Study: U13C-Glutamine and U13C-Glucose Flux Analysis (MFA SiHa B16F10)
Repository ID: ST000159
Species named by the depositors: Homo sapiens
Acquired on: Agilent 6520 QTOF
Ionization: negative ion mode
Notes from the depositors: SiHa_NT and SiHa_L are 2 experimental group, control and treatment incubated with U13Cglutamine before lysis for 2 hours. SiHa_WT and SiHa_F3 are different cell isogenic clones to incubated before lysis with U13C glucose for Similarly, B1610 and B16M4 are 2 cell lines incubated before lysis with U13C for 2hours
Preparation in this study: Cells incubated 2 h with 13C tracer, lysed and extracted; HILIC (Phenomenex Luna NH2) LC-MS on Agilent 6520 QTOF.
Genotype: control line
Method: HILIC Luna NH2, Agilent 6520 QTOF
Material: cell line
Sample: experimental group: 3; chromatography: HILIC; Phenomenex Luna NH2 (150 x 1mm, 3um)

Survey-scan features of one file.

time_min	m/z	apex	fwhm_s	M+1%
19.53	370.807	1.3e3	7	-
19.57	348.841	1.5e3	5	-
19.57	250.871	1.4e3	20	-
19.57	222.886	1.2e3	44	-
19.57	146.028	1.2e3	155	-
19.58	230.909	1.5e3	26	-
19.60	330.887	1.9e3	8	-
19.60	263.012	1.7e3	18	-
19.62	254.887	2.3e3	9	-
19.62	263.008	1.6e3	6	-
19.62	271.879	1.6e3	62	-
19.67	170.892	1.2e3	128	-
19.67	459.309	1.1e3	76	-
19.68	806.989	1.5e3	61	-
19.70	195.029	1.1e3	11	-
19.72	404.558	1.1e3	22	-
19.72	193.052	1.1e3	29	-
19.73	308.884	1.6e3	25	-
19.73	233.046	1.3e3	8	-
19.75	254.886	2.4e3	8	-
19.75	332.856	1.8e3	72	-
19.75	249.017	1.7e3	26	-
19.75	330.844	1.4e3	6	-
19.75	461.290	1.1e3	51	46
19.77	94.981	3.0e3	257	-
19.82	253.020	2.0e3	146	-
19.82	344.024	1.8e3	19	-
19.82	275.107	1.3e3	96	-
19.83	308.838	3.2e3	23	-
19.83	348.833	1.9e3	7	-
19.83	338.989	1.4e3	14	-
19.85	285.046	1.4e3	71	-
19.85	271.097	1.3e3	32	-
19.87	366.991	2.7e3	23	-
19.87	313.994	1.5e3	16	-
19.87	238.861	1.4e3	26	-
19.87	403.556	1.1e3	22	-
19.88	274.882	2.6e3	80	-
19.88	211.914	1.6e3	104	-
19.88	177.039	1.1e3	15	-
